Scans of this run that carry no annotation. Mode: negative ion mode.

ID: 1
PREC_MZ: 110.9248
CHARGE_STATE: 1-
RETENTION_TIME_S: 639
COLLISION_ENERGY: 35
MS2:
62.078 | 1%
86.880 | 1%
97.927 | 1%
110.925 | 100%

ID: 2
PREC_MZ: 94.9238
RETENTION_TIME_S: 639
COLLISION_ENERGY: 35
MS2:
76.969 | 100%
94.924 | 11%

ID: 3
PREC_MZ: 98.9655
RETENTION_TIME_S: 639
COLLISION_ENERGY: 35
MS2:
51.611 | 61%
51.741 | 64%
53.459 | 61%
55.555 | 70%
55.677 | 67%
57.887 | 70%
60.992 | 100%
66.857 | 84%
69.355 | 74%
70.856 | 74%
73.971 | 78%
74.314 | 71%
80.755 | 80%

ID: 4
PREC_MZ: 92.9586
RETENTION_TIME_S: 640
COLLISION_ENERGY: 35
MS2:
64.918 | 9%
65.013 | 15%
73.010 | 6%
92.959 | 100%

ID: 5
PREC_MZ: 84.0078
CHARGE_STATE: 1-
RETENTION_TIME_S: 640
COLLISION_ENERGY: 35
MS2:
62.918 | 100%
73.087 | 80%
76.066 | 99%

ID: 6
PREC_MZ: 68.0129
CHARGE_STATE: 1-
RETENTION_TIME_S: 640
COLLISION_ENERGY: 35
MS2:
50.002 | 39%
55.009 | 3%
55.174 | 3%
55.189 | 3%
59.540 | 3%
59.613 | 3%
59.890 | 3%
61.830 | 3%
62.643 | 4%
63.797 | 3%
68.013 | 100%

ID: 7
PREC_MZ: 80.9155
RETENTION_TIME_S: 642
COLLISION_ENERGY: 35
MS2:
65.013 | 1%
80.916 | 100%

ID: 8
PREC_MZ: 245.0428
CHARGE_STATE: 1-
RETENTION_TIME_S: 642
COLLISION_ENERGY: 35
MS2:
78.958 | 60%
96.968 | 4%
152.995 | 85%
171.006 | 38%
245.043 | 100%

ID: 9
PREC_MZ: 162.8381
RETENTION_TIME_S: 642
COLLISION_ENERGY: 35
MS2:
59.013 | 1%
103.002 | 1%
118.991 | 1%
119.049 | 1%
121.051 | 2%
136.050 | 1%
162.838 | 100%

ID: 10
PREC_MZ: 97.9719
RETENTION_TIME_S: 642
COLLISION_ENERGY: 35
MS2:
60.992 | 88%
90.084 | 100%
97.971 | 93%

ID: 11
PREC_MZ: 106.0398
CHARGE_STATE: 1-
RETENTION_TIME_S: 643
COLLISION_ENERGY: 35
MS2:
59.995 | 2%
64.018 | 11%
65.013 | 18%
79.029 | 1%
80.115 | 1%
106.040 | 100%

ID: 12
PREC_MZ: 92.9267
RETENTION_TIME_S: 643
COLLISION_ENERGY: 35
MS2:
64.049 | 1%
65.013 | 3%
73.108 | 1%
79.968 | 1%
92.927 | 100%

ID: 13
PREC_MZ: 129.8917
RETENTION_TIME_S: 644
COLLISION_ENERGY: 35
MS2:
65.013 | 2%
89.013 | 1%
129.892 | 100%

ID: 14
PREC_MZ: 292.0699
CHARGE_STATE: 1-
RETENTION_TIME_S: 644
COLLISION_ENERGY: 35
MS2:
66.086 | 21%
105.906 | 20%
130.888 | 29%
133.119 | 23%
166.062 | 28%
292.070 | 100%

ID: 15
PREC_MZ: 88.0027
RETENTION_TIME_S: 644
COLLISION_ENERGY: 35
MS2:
50.945 | 7%
53.964 | 6%
62.904 | 6%
88.003 | 100%

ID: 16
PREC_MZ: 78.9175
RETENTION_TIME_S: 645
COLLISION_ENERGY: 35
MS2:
78.918 | 100%
78.958 | 3%
78.966 | 1%

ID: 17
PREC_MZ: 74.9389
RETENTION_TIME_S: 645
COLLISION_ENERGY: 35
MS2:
72.992 | 67%
74.939 | 100%

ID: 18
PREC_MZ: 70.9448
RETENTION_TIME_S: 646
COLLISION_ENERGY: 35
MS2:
55.058 | 5%
57.267 | 6%
64.544 | 6%
64.559 | 7%
70.945 | 100%

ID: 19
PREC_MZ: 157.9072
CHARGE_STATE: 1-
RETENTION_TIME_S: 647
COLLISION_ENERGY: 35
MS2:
61.987 | 100%
92.049 | 2%
157.907 | 71%

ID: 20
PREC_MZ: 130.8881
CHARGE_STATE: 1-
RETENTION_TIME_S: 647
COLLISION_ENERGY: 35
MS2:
87.044 | 1%
89.013 | 1%
130.888 | 100%

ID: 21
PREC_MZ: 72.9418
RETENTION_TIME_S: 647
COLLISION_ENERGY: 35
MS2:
68.173 | 6%
72.942 | 100%

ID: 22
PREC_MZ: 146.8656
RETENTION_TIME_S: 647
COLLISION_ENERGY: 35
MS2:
87.007 | 1%
119.024 | 1%
146.866 | 100%

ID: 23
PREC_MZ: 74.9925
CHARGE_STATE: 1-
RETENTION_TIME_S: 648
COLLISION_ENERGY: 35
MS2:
59.966 | 1%
72.992 | 1%
74.993 | 100%

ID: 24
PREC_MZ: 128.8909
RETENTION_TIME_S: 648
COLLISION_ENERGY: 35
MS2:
128.891 | 100%

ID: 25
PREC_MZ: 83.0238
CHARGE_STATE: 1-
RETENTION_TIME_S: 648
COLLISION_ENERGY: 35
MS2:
56.000 | 1%
66.958 | 1%
69.881 | 1%
83.024 | 100%

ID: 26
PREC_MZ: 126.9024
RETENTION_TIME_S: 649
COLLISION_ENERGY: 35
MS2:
50.457 | 2%
57.666 | 2%
59.228 | 2%
60.199 | 2%
65.720 | 2%
67.023 | 3%
74.114 | 2%
76.153 | 3%
76.625 | 2%
83.407 | 2%
84.019 | 2%
86.814 | 2%
87.285 | 2%
87.524 | 2%
88.436 | 2%
98.221 | 2%
126.903 | 100%

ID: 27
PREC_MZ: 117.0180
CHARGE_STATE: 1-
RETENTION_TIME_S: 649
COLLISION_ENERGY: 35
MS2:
73.028 | 100%
90.008 | 6%
99.008 | 10%
117.018 | 23%

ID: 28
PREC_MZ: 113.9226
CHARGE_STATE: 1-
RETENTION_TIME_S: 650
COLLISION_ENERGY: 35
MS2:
72.008 | 4%
72.990 | 5%
113.923 | 100%

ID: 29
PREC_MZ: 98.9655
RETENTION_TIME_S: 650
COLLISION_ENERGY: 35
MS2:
64.967 | 83%
68.032 | 100%
70.955 | 89%
74.097 | 95%

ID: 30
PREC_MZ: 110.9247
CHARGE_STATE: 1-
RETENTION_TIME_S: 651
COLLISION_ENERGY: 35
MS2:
93.000 | 1%
108.849 | 1%
110.925 | 100%

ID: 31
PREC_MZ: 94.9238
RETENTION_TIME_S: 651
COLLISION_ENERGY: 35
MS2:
76.969 | 100%
94.924 | 10%

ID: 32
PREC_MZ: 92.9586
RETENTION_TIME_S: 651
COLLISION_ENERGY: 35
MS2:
50.916 | 7%
61.957 | 7%
65.013 | 13%
86.021 | 7%
92.959 | 100%

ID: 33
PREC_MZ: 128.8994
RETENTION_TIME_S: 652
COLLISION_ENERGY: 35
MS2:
85.028 | 100%

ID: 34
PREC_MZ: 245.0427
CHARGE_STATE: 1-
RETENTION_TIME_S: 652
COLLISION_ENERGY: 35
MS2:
78.958 | 56%
96.968 | 5%
152.995 | 86%
171.006 | 38%
245.043 | 100%

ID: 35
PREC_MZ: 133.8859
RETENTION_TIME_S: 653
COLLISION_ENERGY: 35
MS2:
65.013 | 2%
72.945 | 1%
75.007 | 5%
107.035 | 1%
108.068 | 1%
133.886 | 100%

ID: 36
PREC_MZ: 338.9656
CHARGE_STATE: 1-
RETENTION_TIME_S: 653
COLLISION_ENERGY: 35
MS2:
78.958 | 9%
136.948 | 7%
138.920 | 5%
154.915 | 51%
172.925 | 5%
178.959 | 3%
180.931 | 3%
192.975 | 7%
210.941 | 35%
210.986 | 12%
228.952 | 20%
234.986 | 5%
267.013 | 81%
302.989 | 100%

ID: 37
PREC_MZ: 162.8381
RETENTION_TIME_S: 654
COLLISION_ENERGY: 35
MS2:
59.012 | 1%
82.040 | 1%
103.002 | 1%
118.991 | 1%
119.049 | 2%
121.051 | 2%
136.050 | 1%
162.838 | 100%

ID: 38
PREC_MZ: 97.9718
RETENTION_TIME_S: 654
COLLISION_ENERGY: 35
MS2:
60.038 | 50%
70.029 | 96%
72.897 | 58%
97.971 | 100%

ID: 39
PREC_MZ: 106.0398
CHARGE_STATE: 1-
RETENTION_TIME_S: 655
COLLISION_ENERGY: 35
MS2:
59.995 | 1%
64.018 | 11%
65.013 | 16%
79.029 | 1%
106.040 | 100%

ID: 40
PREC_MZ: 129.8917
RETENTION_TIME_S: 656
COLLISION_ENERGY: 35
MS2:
65.013 | 2%
86.060 | 1%
89.013 | 1%
129.892 | 100%

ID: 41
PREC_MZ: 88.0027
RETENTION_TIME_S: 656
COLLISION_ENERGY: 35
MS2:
51.044 | 9%
57.179 | 11%
62.819 | 9%
77.716 | 9%
83.325 | 10%
83.862 | 9%
88.003 | 100%

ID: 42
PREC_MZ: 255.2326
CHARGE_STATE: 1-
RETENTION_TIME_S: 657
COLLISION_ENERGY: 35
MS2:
72.927 | 1%
144.869 | 2%
198.905 | 1%
198.954 | 1%
219.845 | 1%
219.995 | 1%
255.233 | 100%

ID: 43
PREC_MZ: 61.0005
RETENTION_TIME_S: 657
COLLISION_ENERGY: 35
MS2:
60.992 | 100%

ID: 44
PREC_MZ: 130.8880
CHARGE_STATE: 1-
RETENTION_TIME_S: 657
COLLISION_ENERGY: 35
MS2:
130.888 | 100%

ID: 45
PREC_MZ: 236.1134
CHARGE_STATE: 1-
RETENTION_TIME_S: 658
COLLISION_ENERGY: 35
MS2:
59.013 | 1%
66.047 | 1%
72.935 | 1%
72.992 | 60%
73.028 | 3%
74.024 | 3%
86.060 | 4%
88.076 | 21%
91.039 | 3%
116.034 | 3%
124.006 | 8%
132.066 | 6%
147.029 | 14%
177.091 | 1%
192.115 | 3%
218.103 | 3%
220.765 | 4%
236.114 | 100%

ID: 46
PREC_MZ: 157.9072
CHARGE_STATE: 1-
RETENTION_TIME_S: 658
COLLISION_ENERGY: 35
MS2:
61.987 | 100%
92.049 | 3%
157.907 | 70%

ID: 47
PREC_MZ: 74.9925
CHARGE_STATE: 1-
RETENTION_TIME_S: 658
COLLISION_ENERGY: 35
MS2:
72.992 | 1%
74.993 | 100%

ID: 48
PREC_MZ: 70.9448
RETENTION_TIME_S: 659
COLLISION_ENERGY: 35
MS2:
52.156 | 5%
52.419 | 5%
55.577 | 4%
55.672 | 6%
57.712 | 5%
61.370 | 5%
64.478 | 6%
65.684 | 6%
70.945 | 100%

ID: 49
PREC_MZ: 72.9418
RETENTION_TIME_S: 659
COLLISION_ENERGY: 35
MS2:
52.689 | 5%
53.334 | 5%
56.913 | 6%
61.643 | 6%
61.645 | 6%
62.184 | 5%
63.282 | 5%
63.452 | 5%
64.214 | 6%
66.919 | 7%
72.942 | 100%

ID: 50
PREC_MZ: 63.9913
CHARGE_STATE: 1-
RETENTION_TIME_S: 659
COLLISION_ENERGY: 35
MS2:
63.961 | 1%
63.991 | 100%

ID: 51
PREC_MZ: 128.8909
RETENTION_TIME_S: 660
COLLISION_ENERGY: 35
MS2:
128.891 | 100%

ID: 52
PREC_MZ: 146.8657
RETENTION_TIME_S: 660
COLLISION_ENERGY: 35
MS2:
87.901 | 1%
105.045 | 1%
119.024 | 1%
122.925 | 1%
146.866 | 100%

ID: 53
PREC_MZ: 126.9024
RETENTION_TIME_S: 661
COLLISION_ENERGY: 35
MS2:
66.957 | 2%
69.911 | 2%
79.956 | 4%
115.930 | 2%
124.985 | 2%
126.902 | 100%

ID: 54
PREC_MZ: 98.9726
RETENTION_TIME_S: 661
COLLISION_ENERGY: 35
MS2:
53.380 | 86%
54.315 | 98%
57.846 | 99%
58.330 | 98%
59.941 | 100%
62.362 | 92%
64.562 | 93%
97.244 | 100%

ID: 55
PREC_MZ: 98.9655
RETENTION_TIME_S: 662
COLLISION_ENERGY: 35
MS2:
51.389 | 79%
53.410 | 82%
56.311 | 84%
60.992 | 87%
62.743 | 100%
71.936 | 92%
77.457 | 93%
93.177 | 80%

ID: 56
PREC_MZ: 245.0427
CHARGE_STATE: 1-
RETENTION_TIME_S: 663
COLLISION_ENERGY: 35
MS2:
78.958 | 54%
96.968 | 4%
152.995 | 83%
171.006 | 36%
245.043 | 100%

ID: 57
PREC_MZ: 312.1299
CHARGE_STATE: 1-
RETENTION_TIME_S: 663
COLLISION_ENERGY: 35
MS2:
60.992 | 24%
65.950 | 5%
66.935 | 4%
72.992 | 100%
89.003 | 5%
106.927 | 5%
108.028 | 5%
114.957 | 5%
128.891 | 49%
132.885 | 5%
147.029 | 22%
154.014 | 4%
165.040 | 18%
191.056 | 32%
250.130 | 8%
257.924 | 7%
275.935 | 25%
276.932 | 19%

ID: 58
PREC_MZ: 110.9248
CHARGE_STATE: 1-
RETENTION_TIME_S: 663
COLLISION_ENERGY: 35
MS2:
72.898 | 1%
110.925 | 100%

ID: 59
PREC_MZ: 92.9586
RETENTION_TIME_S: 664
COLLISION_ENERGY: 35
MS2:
59.969 | 7%
60.013 | 8%
65.013 | 10%
73.010 | 6%
92.959 | 100%

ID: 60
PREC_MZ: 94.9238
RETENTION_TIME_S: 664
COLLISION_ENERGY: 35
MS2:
76.969 | 100%
94.924 | 8%

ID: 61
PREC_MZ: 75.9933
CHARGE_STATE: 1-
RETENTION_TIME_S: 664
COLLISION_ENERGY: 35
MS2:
52.730 | 1%
53.823 | 1%
54.826 | 2%
57.992 | 3%
59.292 | 1%
69.772 | 2%
72.786 | 2%
74.194 | 1%
75.993 | 100%

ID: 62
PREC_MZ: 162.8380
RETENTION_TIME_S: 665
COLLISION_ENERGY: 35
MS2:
59.013 | 2%
103.002 | 1%
121.051 | 2%
136.050 | 1%
162.838 | 100%

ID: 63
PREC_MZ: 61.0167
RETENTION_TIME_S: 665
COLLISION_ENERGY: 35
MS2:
60.992 | 100%

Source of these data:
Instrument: Q Exactive
Dose: 90 nM
Material: marine particulate matter on filter
Latitude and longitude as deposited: 48.15 N, 123.01 W
Setting: Puget Sound seawater, 8 m depth, summer
Method: HILIC negative mode DDA
Time: 96 hours
Treatment: 13C7,15N-labelled homarine
Dataset: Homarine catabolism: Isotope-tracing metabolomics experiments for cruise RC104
